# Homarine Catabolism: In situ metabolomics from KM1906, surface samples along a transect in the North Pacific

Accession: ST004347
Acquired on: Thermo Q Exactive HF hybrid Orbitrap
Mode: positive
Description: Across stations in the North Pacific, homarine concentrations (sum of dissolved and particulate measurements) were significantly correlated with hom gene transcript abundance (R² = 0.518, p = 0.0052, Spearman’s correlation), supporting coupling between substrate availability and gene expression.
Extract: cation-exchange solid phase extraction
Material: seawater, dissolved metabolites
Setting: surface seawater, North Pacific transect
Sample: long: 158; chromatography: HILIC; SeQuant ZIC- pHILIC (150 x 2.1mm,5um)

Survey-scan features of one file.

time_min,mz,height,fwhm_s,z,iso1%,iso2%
10.82,180.077,1.8e4,15,-,-,-
10.82,227.303,1.7e4,21,-,-,-
10.82,113.046,1.7e4,7,-,-,-
10.82,340.349,1.7e4,34,-,-,-
10.82,141.984,1.7e4,20,-,-,-
10.83,181.011,6.1e4,10,-,-,-
10.83,141.074,4.0e4,11,-,-,-
10.83,316.189,3.2e4,116,-,-,-
10.83,117.055,1.9e4,13,-,-,-
10.83,360.181,1.9e4,5,-,-,-
10.83,144.081,1.8e4,22,-,-,-
10.83,333.056,1.5e4,27,-,-,-
10.88,197.056,2.3e4,15,-,-,-
10.88,252.046,1.7e4,12,-,-,-
10.89,249.013,2.4e4,16,-,-,-
10.89,279.976,2.3e4,21,-,-,-
10.89,381.298,2.1e4,64,-,-,-
10.89,141.091,1.7e4,11,-,-,-
10.89,151.112,1.7e4,6,-,-,-
10.89,224.092,1.6e4,10,-,-,-
10.89,188.948,1.6e4,33,-,-,-
10.89,102.067,1.5e4,7,-,-,-
10.91,214.004,5.8e4,16,-,-,-
10.91,436.343,1.7e4,71,-,-,-
10.91,234.071,1.6e4,15,-,-,-
10.92,171.074,3.9e4,7,-,-,-
10.92,245.113,3.3e4,19,-,-,-
10.92,215.038,3.3e4,15,-,-,-
10.92,94.078,1.9e4,17,-,-,-
10.92,325.033,1.8e4,13,-,-,-
10.92,475.894,1.8e4,37,-,-,-
10.92,115.087,1.6e4,19,-,-,-
10.92,193.056,1.6e4,7,-,-,-
10.92,384.359,1.5e4,10,-,-,-
10.92,529.929,1.5e4,14,-,-,-
10.94,250.047,2.5e4,11,-,-,-
10.94,113.060,1.5e4,21,-,-,-
10.96,243.109,2.6e4,17,-,-,-
10.96,101.060,1.6e4,7,-,-,-
10.96,196.976,1.5e4,19,-,-,-
10.97,77.039,3.1e4,78,-,-,-
10.97,170.154,1.7e4,23,-,-,-
10.97,176.007,1.5e4,15,-,-,-
10.99,136.062,1.8e4,27,-,-,-
11.00,132.043,3.7e4,18,-,-,-
11.00,129.041,2.9e4,18,-,-,-
11.00,274.996,2.4e4,19,-,-,-
11.00,164.971,1.6e4,47,-,-,-
11.02,137.038,4.0e4,14,-,-,-
11.02,174.994,1.6e4,21,-,-,-
11.02,272.143,1.5e4,6,-,-,-
11.03,147.074,1.9e4,19,-,-,-
11.03,369.958,1.7e4,15,-,-,-
11.06,179.056,2.3e4,18,-,-,-
11.06,198.149,1.8e4,15,-,-,-
11.06,456.884,1.6e4,25,-,-,-
11.08,218.045,3.0e4,14,-,-,-
11.08,352.910,2.4e4,38,-,-,-
11.08,125.096,1.7e4,7,-,-,-
11.08,316.023,1.6e4,7,-,-,-
11.10,156.077,7.0e4,21,-,-,-
11.10,251.985,1.9e4,223,-,-,-
11.10,158.118,1.7e4,40,-,-,-
11.10,390.965,1.6e4,20,-,-,-
11.10,88.022,1.5e4,22,-,-,-
11.11,101.080,1.5e4,21,-,-,-
11.11,392.961,1.5e4,14,-,-,-
11.13,129.066,4.3e4,18,-,-,-
11.16,315.301,2.2e4,63,-,-,-
11.17,318.896,1.9e4,32,-,-,-
11.19,142.061,3.9e4,117,-,-,-
11.19,216.097,3.2e4,7,-,-,-
11.19,322.868,2.2e4,28,-,-,-
11.19,128.144,1.8e4,16,-,-,-
11.19,413.872,1.6e4,27,-,-,-
11.19,209.048,1.6e4,16,-,-,-
11.20,353.906,3.5e4,39,-,-,-
11.20,374.854,1.9e4,27,-,-,-
11.22,358.877,2.5e4,84,-,-,-
11.22,357.881,2.4e4,36,-,-,-
11.22,219.936,1.7e4,33,-,-,-
11.22,94.046,1.6e4,9,-,-,-
11.22,258.917,1.5e4,18,-,-,-
11.22,333.056,1.5e4,14,-,-,-
11.22,259.951,1.5e4,6,-,-,-
11.24,303.119,2.4e4,14,-,-,-
11.24,556.843,2.1e4,28,-,-,-
11.24,396.396,1.7e4,22,-,-,-
11.25,300.977,3.8e4,27,-,-,-
11.25,227.300,1.8e4,33,-,-,-
11.27,452.882,2.2e4,26,-,-,-
11.27,238.986,2.0e4,51,-,-,-
11.27,92.071,1.9e4,59,-,-,-
11.27,188.027,1.6e4,15,-,-,-
11.28,279.903,3.6e4,40,-,-,-
11.28,141.955,1.9e4,38,-,-,-
11.28,194.045,1.8e4,16,-,-,-
11.28,302.882,1.6e4,15,-,-,-
11.28,164.982,1.5e4,22,-,-,-
11.30,170.154,1.7e4,23,-,-,-
11.31,210.998,4.0e4,15,-,-,-
11.31,142.948,1.6e4,8,-,-,-
11.33,378.863,5.0e4,159,-,-,-
11.33,438.830,3.2e4,34,-,-,-
11.33,210.930,1.7e4,67,-,-,-
11.33,143.011,1.7e4,25,-,-,-
11.33,375.117,1.5e4,10,-,-,-
11.35,141.091,1.7e4,9,-,-,-
11.36,416.848,3.9e4,91,1,29,-
11.36,354.940,2.0e4,59,-,-,-
11.36,222.950,1.7e4,64,-,-,-
11.38,202.934,2.0e4,21,-,-,-
11.38,369.135,1.9e4,50,-,-,-
11.38,340.349,1.7e4,25,-,-,-
11.39,147.077,4.0e4,19,-,-,-
11.39,161.009,2.8e4,65,-,-,-
11.39,193.095,2.1e4,23,-,-,-
11.39,113.060,1.5e4,7,-,-,-
11.39,183.102,1.5e4,40,-,-,-
11.42,130.050,2.3e4,25,-,-,-
11.42,284.295,1.5e4,7,-,-,-
11.42,89.035,1.5e4,17,-,-,-
11.44,204.087,2.4e4,13,-,-,-
11.45,206.103,3.0e4,15,-,-,-
11.45,165.068,2.1e4,21,-,-,-
11.45,151.112,2.0e4,29,-,-,-
11.45,127.087,1.6e4,29,-,-,-
11.47,155.043,3.0e4,21,-,-,-
11.47,475.894,2.0e4,81,-,-,-
11.47,357.099,2.0e4,75,-,-,-
11.47,122.072,1.5e4,17,-,-,-
11.49,398.023,3.8e4,17,-,-,-
11.49,144.077,2.3e4,13,-,-,-
11.49,377.043,2.2e4,7,-,-,-
11.49,139.076,1.8e4,9,-,-,-
11.49,84.045,1.6e4,26,-,-,-
11.50,139.027,5.9e4,43,-,-,-
11.50,268.250,3.3e4,67,-,-,-
11.50,382.131,2.9e4,74,-,-,-
11.50,103.051,2.6e4,21,-,-,-
11.50,564.985,2.4e4,19,-,-,-
11.50,765.072,2.1e4,11,-,-,-
11.50,476.000,2.0e4,15,-,-,-
11.50,771.049,1.7e4,5,-,-,-
11.50,384.359,1.6e4,15,-,-,-
11.52,60.058,4.5e4,9,-,-,-
11.52,133.061,2.7e4,19,-,-,-
11.52,86.036,2.1e4,24,-,-,-
11.52,189.087,2.0e4,19,-,-,-
11.52,652.935,1.5e4,14,-,-,-
11.52,145.097,1.5e4,18,-,-,-
11.53,432.030,7.8e4,16,1,25,-
11.53,430.997,5.7e4,16,-,-,-
11.53,530.993,4.1e4,15,-,-,-
11.53,727.087,3.6e4,14,-,-,-
11.53,391.012,2.8e4,12,-,-,-
11.53,570.986,2.5e4,18,-,-,-
11.53,354.994,2.2e4,82,-,-,-
11.53,101.080,1.8e4,20,-,-,-
11.53,578.972,1.8e4,11,-,-,-
11.53,125.082,1.5e4,22,-,-,-
11.53,399.026,1.5e4,8,-,-,-
11.55,634.967,2.5e4,17,-,-,-
11.55,648.963,2.1e4,18,-,-,-
11.55,656.949,1.5e4,15,-,-,-
11.56,705.105,3.7e4,12,-,-,-
11.56,749.068,2.4e4,13,-,-,-
11.56,415.018,2.3e4,17,-,-,-
11.56,227.301,2.1e4,17,-,-,-
11.56,412.994,2.1e4,10,-,-,-
11.56,72.045,2.0e4,21,-,-,-
11.56,294.877,1.8e4,69,-,-,-
11.56,140.037,1.5e4,33,-,-,-
11.58,168.029,2.3e4,11,-,-,-
11.58,304.249,1.8e4,51,-,-,-
11.58,128.107,1.6e4,55,-,-,-
11.59,355.061,5.3e4,17,-,-,-
11.59,509.011,4.6e4,16,1,35,-
11.59,416.052,3.5e4,13,-,-,-
11.59,63.064,3.2e4,208,-,-,-
11.59,496.980,2.8e4,12,-,-,-
11.59,374.041,2.6e4,17,-,-,-
11.59,261.144,1.6e4,62,-,-,-
11.59,309.108,1.6e4,11,-,-,-
11.61,117.066,7.9e4,17,-,-,-
11.61,99.056,7.5e4,212,-,-,-
11.61,454.018,4.9e4,15,-,-,-
11.61,94.046,1.5e4,9,-,-,-
11.62,221.115,2.6e4,12,-,-,-
11.62,360.150,2.5e4,86,-,-,-
11.62,556.990,2.5e4,17,-,-,-
11.62,390.965,1.9e4,68,-,-,-
11.62,473.056,1.8e4,13,-,-,-
11.64,250.051,4.0e4,119,-,-,-
11.64,60.058,3.1e4,4,-,-,-
11.64,112.087,1.9e4,17,-,-,-
11.64,178.123,1.6e4,8,-,-,-
11.66,360.181,1.6e4,11,-,-,-
11.66,131.082,1.5e4,8,-,-,-
11.66,319.930,1.5e4,7,-,-,-
